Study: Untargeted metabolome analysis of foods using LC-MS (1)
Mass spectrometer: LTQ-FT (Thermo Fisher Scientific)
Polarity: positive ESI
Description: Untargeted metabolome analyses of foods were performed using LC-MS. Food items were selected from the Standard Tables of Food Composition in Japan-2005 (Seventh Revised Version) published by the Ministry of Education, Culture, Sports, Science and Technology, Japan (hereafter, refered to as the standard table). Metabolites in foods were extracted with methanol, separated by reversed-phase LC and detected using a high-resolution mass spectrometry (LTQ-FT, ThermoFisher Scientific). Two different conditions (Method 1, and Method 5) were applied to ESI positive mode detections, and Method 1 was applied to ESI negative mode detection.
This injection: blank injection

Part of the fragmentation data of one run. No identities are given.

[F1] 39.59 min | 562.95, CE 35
tall, 20-100%	526.43 517.12 314.13 445.93 441.41 495.18 488.08 527.39 212.88 545.04 297.61
medium, 5-20%	504.50 548.04 532.95 521.60

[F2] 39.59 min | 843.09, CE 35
tall, 20-100%	825.88 221.12

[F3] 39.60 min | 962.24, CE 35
tall, 20-100%	933.37 792.26 513.26 932.74

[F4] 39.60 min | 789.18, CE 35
tall, 20-100%	768.55 775.73 728.53 753.06
medium, 5-20%	742.82 789.16 747.79 494.00 771.33 285.07

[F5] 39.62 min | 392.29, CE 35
tall, 20-100%	148.84 279.88 167.01 149.99 278.46 271.30 260.85 366.05
medium, 5-20%	375.34 347.96 311.31 351.16 335.88 329.10 306.80 346.23

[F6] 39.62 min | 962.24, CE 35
tall, 20-100%	827.67 450.78 701.23 660.92

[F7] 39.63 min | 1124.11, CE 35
tall, 20-100%	1110.07 1124.04 797.79 692.34
medium, 5-20%	1042.61

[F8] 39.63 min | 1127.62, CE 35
tall, 20-100%	648.46 881.40

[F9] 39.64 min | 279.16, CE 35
tall, 20-100%	204.86
medium, 5-20%	167.00 148.95 261.28
short, 0-5%	251.16 243.16

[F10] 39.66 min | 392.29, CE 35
tall, 20-100%	148.98 280.08 150.01 279.04 166.94 374.94 261.48 371.37
medium, 5-20%	260.38 168.00 356.20 354.11 180.83 329.22 310.90 339.07 373.08
short, 0-5%	346.42

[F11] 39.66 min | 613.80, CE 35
tall, 20-100%	595.86

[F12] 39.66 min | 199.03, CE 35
tall, 20-100%	157.89 181.05 110.97
medium, 5-20%	120.91 97.98 107.07 69.02 171.03 180.02 124.51 94.99 163.14 83.91 113.97 66.86 85.02 121.84 128.01 141.19 82.85 99.03
short, 0-5%	136.75 100.74 72.54

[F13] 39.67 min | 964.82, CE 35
tall, 20-100%	906.52 863.53 868.57
medium, 5-20%	938.57

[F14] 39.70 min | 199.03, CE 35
tall, 20-100%	157.84 180.90 164.12 96.72 83.02 81.12
medium, 5-20%	106.95 69.00 98.94 121.20 66.68 171.28 98.12 100.87 122.35 85.45 110.88 123.07 162.85 138.97 99.81 117.02 74.08

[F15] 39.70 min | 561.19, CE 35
tall, 20-100%	561.37 543.02

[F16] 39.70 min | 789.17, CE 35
tall, 20-100%	770.69 692.99 758.65 554.28
medium, 5-20%	415.05

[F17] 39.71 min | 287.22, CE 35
tall, 20-100%	269.10 199.08 246.14 242.70 209.99 251.32 224.97 270.15
medium, 5-20%	287.30 245.25 169.37
short, 0-5%	184.43 124.88

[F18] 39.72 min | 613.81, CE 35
tall, 20-100%	595.30 574.79 567.37 495.45 395.59 396.91 359.22 587.84 499.10 536.52 526.68 564.70
medium, 5-20%	235.49 596.22 558.49 517.88 256.29 600.17 320.26

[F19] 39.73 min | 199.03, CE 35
tall, 20-100%	181.18 157.97 110.90 92.97 155.51 139.31 106.92 80.96
medium, 5-20%	121.07 97.13 70.46 82.28 96.35 83.80 94.96 107.86 123.04 170.99 128.34 83.03 109.09 100.08 109.72 199.00 153.04
short, 0-5%	141.17 69.18

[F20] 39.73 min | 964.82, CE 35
tall, 20-100%	809.40 925.70
medium, 5-20%	747.56 662.47 573.11

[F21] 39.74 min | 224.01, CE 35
tall, 20-100%	183.03 207.03
medium, 5-20%	205.85 200.86 182.41 193.14
short, 0-5%	164.97

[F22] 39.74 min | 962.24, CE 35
tall, 20-100%	935.73 938.72 925.85 900.58
medium, 5-20%	941.64 924.67

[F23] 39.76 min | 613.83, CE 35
tall, 20-100%	595.97 605.00 395.85 570.40 415.57 268.31
medium, 5-20%	594.69 523.89 568.16 526.43

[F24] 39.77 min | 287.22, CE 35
tall, 20-100%	269.30 225.08 227.17 263.91 246.21 203.34 210.93 251.25 157.21 163.27 229.31 265.69
medium, 5-20%	270.63

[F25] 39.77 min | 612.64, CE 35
tall, 20-100%	594.08 304.18 583.77 527.17 603.29 570.92 575.47 569.20
medium, 5-20%	550.18 553.76 585.87 595.70 356.13 513.49 265.92 256.29 517.20
short, 0-5%	360.37 165.80

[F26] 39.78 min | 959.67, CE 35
tall, 20-100%	937.29 643.27
medium, 5-20%	898.56

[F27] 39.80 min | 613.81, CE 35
tall, 20-100%	595.17 496.15 521.94 481.16 355.32

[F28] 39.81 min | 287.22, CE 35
tall, 20-100%	269.06 227.05 106.96 241.79
medium, 5-20%	211.09 224.95 197.01 124.96 184.99 245.60

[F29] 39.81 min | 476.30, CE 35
tall, 20-100%	459.22
short, 0-5%	441.27 221.16 476.45

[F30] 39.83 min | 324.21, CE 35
tall, 20-100%	268.14
short, 0-5%	212.03

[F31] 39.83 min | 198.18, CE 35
tall, 20-100%	156.03 82.97 80.85 69.15 86.18 109.10 121.11 94.94 128.05 138.26 97.13 171.42 101.96 142.18
medium, 5-20%	140.16 123.18 156.77 123.81 162.94 93.06 154.21 88.05 125.13

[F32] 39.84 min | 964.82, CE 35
tall, 20-100%	946.05

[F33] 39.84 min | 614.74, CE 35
tall, 20-100%	579.69 581.82 599.97 597.31 521.14 517.98 577.82 397.23
medium, 5-20%	373.50 297.31 381.23 553.32 496.99 596.11 535.24

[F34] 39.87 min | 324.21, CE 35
tall, 20-100%	268.09

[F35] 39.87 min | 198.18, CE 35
tall, 20-100%	96.90 100.00 120.86 106.90 135.13 94.99 82.85 170.20 156.71 114.10 93.02 80.97 71.94
medium, 5-20%	128.07 181.20 125.19 112.01 108.88 133.23 110.98 139.36 137.86 85.05 79.29 114.83 142.40 102.04 115.75

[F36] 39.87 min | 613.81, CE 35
tall, 20-100%	592.35 442.41 440.39 163.17 594.97

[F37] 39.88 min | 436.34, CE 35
tall, 20-100%	390.78 391.42
medium, 5-20%	416.10 418.96 394.56 260.34 329.17 270.30 164.47

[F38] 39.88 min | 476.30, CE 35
tall, 20-100%	459.36
medium, 5-20%	448.18 177.11

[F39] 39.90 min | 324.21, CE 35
tall, 20-100%	268.15

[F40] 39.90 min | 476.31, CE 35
tall, 20-100%	459.31

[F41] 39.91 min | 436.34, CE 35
tall, 20-100%	391.14
medium, 5-20%	359.43 351.41 267.30 279.33 227.40 278.71 395.12

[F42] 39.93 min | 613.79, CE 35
tall, 20-100%	455.34 571.13 577.28

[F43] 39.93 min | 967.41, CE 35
tall, 20-100%	945.86 692.06 829.47

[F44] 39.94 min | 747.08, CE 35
tall, 20-100%	627.25 655.09 736.64 729.32

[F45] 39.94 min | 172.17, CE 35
tall, 20-100%	130.89 153.82
medium, 5-20%	142.98 154.92 129.94 88.90 163.45

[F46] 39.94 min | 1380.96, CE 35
tall, 20-100%	1376.15 1178.13

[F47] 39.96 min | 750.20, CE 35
tall, 20-100%	244.28 701.40 733.05 672.60 617.50
medium, 5-20%	732.22 543.39 425.18 750.05 714.49

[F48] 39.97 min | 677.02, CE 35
tall, 20-100%	519.30 407.22 621.61 581.21

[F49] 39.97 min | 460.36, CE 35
tall, 20-100%	443.22 419.09 442.41 332.27 298.06 450.95
medium, 5-20%	178.05 266.42 310.32 415.38 219.00

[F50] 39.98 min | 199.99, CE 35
tall, 20-100%	158.88
short, 0-5%	190.97

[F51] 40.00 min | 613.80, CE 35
tall, 20-100%	600.11 577.22 595.02 596.28 227.38 578.44
